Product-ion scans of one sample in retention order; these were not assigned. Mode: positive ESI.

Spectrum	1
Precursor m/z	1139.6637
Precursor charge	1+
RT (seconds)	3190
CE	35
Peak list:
1010.5420 [4]
1081.5574 [100]
1121.6428 [39]

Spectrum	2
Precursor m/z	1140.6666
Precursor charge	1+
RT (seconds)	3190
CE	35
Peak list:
1010.5258 [4]
1053.5844 [3]
1081.5607 [100]
1082.5988 [79]
1121.6033 [39]
1122.5732 [30]

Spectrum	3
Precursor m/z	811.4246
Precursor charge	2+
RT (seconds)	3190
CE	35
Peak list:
666.2690 [15]
666.9193 [4]
680.2841 [54]
680.9538 [17]
722.7502 [11]
723.4432 [3]
728.3246 [5]
736.7502 [100]
737.4896 [41]
788.5054 [29]
793.3331 [6]
794.0826 [13]
801.8488 [4]
1065.6135 [4]
1066.5239 [9]
1164.6323 [10]
1165.5146 [15]
1166.2268 [3]
1221.6399 [4]
1222.6350 [8]

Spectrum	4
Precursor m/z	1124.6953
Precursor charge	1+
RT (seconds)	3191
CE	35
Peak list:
995.6868 [7]
1038.6429 [4]
1065.8442 [23]
1066.6389 [100]
1067.7200 [4]
1096.5892 [6]
1106.5233 [32]

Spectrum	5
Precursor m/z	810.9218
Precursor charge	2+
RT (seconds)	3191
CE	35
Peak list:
666.0571 [13]
680.0272 [46]
680.9263 [7]
722.5764 [13]
727.6351 [5]
736.5550 [100]
737.4140 [10]
788.1285 [18]
793.1871 [7]
994.4651 [4]
1065.4382 [6]
1066.5076 [3]
1164.4763 [18]
1165.6088 [10]
1221.4668 [7]
1222.5165 [5]

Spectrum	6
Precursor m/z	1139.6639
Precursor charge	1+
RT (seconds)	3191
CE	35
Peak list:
1010.4409 [4]
1081.5594 [100]
1121.5942 [37]

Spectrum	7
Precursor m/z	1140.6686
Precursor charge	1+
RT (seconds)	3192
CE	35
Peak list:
1011.6025 [5]
1081.7034 [70]
1082.6133 [100]
1121.5779 [21]
1122.5369 [45]

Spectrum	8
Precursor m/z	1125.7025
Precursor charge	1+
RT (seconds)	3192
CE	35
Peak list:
995.6245 [6]
996.6499 [5]
1039.6150 [3]
1066.6444 [100]
1067.6229 [77]
1096.5896 [4]
1106.6074 [21]
1107.6161 [22]

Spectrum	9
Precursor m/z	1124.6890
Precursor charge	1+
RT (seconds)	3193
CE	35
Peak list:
995.6686 [7]
1038.5646 [4]
1066.0352 [29]
1066.6716 [100]
1096.6053 [4]
1106.6290 [31]

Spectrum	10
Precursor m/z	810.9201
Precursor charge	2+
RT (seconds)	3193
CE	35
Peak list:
308.1942 [3]
665.9977 [14]
680.0568 [49]
680.9078 [4]
722.5320 [13]
727.6978 [4]
736.5751 [100]
737.4541 [9]
787.8774 [11]
788.5661 [9]
793.1068 [7]
801.7090 [4]
994.4162 [4]
1065.4534 [8]
1066.5188 [4]
1164.4963 [18]
1165.5034 [10]
1221.4655 [6]
1222.5037 [4]

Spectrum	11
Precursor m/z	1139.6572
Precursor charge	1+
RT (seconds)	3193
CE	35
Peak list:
1010.4529 [5]
1053.5227 [3]
1081.5378 [100]
1082.5160 [3]
1121.6162 [34]

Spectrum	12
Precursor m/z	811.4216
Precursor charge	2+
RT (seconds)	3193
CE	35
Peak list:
665.8155 [3]
666.4839 [12]
680.3605 [64]
681.2832 [5]
722.9955 [18]
728.2269 [8]
736.8002 [100]
737.5128 [40]
788.5242 [25]
793.1494 [5]
793.8588 [10]
802.2211 [7]
1065.3472 [4]
1066.4307 [6]
1067.4027 [4]
1164.4904 [9]
1165.4788 [23]
1166.4701 [6]
1222.5240 [7]

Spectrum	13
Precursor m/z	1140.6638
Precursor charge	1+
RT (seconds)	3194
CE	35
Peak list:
1011.5618 [5]
1081.5356 [59]
1082.5645 [100]
1121.6163 [21]
1122.5878 [40]

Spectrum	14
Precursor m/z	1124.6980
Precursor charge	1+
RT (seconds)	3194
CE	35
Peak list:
995.5933 [7]
1038.6172 [4]
1065.7527 [20]
1066.6056 [100]
1067.6138 [3]
1096.6018 [4]
1105.8201 [4]
1106.6016 [26]

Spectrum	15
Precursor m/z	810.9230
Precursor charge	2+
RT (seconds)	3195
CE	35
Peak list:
665.7623 [6]
666.3647 [4]
680.0512 [43]
680.9464 [4]
722.6031 [11]
727.8380 [5]
736.6152 [100]
788.1310 [17]
793.1956 [8]
994.4764 [4]
1065.4534 [6]
1066.4700 [4]
1164.5162 [14]
1165.4985 [9]
1221.5070 [7]
1222.5862 [4]

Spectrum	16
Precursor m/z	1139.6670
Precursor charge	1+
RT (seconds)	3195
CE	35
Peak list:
1010.5320 [4]
1081.5466 [100]
1121.5751 [38]

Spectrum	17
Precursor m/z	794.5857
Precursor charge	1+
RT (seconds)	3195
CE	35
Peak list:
341.3616 [10]
398.3848 [7]
488.3445 [10]
496.4438 [9]
499.2591 [16]
514.8784 [11]
519.2064 [9]
522.9359 [13]
555.5120 [7]
575.3754 [8]
597.4125 [10]
611.4294 [7]
615.4313 [100]
617.5775 [10]
653.5055 [67]
654.4085 [9]
658.7540 [18]
680.1710 [13]
702.6601 [10]
709.4208 [12]
713.7561 [6]
727.6206 [13]
735.6467 [6]
751.4785 [8]
756.4572 [16]
772.6170 [7]
775.9622 [23]
786.1046 [16]

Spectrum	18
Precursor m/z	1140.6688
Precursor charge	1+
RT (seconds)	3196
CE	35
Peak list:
1011.5764 [3]
1081.5132 [67]
1082.5737 [100]
1112.5475 [3]
1121.5403 [24]
1122.5513 [42]

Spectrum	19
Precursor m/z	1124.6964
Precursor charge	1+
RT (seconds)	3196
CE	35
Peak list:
995.6239 [8]
1038.5654 [5]
1065.8447 [28]
1066.6508 [100]
1067.6272 [4]
1096.5536 [4]
1105.8809 [6]
1106.6306 [24]

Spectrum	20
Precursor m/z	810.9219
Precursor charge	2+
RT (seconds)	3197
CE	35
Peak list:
308.2520 [5]
665.9850 [19]
671.4634 [3]
679.8079 [39]
680.4639 [39]
722.5474 [19]
723.3715 [5]
727.7441 [11]
736.2925 [100]
736.9617 [84]
787.9413 [15]
788.5864 [14]
793.2199 [10]
793.8896 [6]
802.0144 [3]
994.4357 [7]
995.5196 [3]
1065.4492 [11]
1066.4916 [5]
1164.4718 [24]
1165.5100 [18]
1221.4913 [13]
1222.6321 [7]

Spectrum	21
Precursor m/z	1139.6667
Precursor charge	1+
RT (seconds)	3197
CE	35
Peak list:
1010.5801 [4]
1081.5507 [100]
1082.6434 [3]
1121.5591 [37]

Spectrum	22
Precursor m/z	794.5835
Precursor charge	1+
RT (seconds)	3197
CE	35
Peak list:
319.2039 [5]
329.2758 [9]
395.7195 [5]
450.6627 [15]
464.5097 [5]
497.4241 [5]
499.2617 [7]
502.4350 [6]
503.5934 [7]
505.2451 [7]
519.9664 [7]
548.4826 [5]
550.3962 [15]
554.4446 [5]
557.1495 [8]
586.5258 [10]
597.6487 [27]
615.5877 [100]
653.5678 [41]
656.5320 [13]
682.9626 [6]
700.7489 [18]
714.0108 [6]
723.2144 [6]
735.3758 [30]
749.4308 [11]
752.5861 [9]
776.3939 [14]

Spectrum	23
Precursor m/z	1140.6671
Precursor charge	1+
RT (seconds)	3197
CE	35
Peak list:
1011.5377 [4]
1081.6001 [77]
1082.6119 [100]
1121.6106 [31]
1122.5911 [42]

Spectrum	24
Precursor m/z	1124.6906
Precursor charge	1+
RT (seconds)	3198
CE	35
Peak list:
995.5824 [8]
1038.5858 [4]
1066.0781 [46]
1066.7065 [100]
1067.5552 [3]
1096.5568 [6]
1106.5608 [39]

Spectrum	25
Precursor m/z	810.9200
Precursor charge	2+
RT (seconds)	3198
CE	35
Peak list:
665.9690 [15]
680.0743 [48]
681.0604 [3]
722.5807 [14]
727.6411 [5]
736.5266 [100]
737.3713 [8]
787.8077 [10]
788.5154 [10]
793.1384 [7]
994.4034 [4]
1065.3839 [8]
1066.5858 [5]
1164.4823 [16]
1165.5017 [10]
1221.4678 [5]
1222.5009 [4]

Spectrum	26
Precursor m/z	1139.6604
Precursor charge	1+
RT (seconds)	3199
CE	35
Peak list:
1010.5088 [3]
1081.5745 [100]
1111.5316 [3]
1121.5796 [38]

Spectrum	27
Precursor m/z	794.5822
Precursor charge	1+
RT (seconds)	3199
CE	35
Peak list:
276.0355 [6]
337.1639 [8]
377.8456 [5]
388.9800 [4]
471.4221 [4]
477.5460 [7]
492.4500 [8]
538.7494 [3]
545.3525 [11]
569.3411 [9]
570.6708 [17]
597.5626 [16]
612.2606 [7]
613.5975 [12]
615.6277 [100]
618.6395 [6]
653.6608 [51]
682.5400 [13]
722.5880 [8]
735.4656 [4]
749.8361 [27]
759.1298 [3]
775.7325 [14]

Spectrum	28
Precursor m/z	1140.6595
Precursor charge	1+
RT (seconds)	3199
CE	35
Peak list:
1011.5320 [4]
1081.7708 [47]
1082.6151 [100]
1112.5925 [4]
1121.6979 [14]
1122.6351 [46]

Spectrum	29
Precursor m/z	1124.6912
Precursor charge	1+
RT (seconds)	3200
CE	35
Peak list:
995.5510 [8]
1065.7255 [21]
1066.6083 [100]
1067.5243 [5]
1096.5858 [4]
1105.9004 [6]
1106.6163 [24]

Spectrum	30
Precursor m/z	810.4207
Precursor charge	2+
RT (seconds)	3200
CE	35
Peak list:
665.8597 [9]
666.5931 [8]
671.5712 [3]
679.8049 [30]
680.4091 [23]
722.6746 [13]
728.0746 [4]
736.5821 [100]
737.4335 [7]
788.1296 [17]
793.1157 [9]
801.6783 [4]
994.6513 [3]
1065.4042 [8]
1066.5336 [4]
1164.5657 [18]
1165.5393 [10]
1221.5112 [7]
1222.4845 [4]

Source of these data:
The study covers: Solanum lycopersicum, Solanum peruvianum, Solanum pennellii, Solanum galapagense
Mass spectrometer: LTQ-FT (Thermo Fisher Scientific)
Sample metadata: organism: Solanum pennellii; tissue: fruit; cultivar: LA0716
Title: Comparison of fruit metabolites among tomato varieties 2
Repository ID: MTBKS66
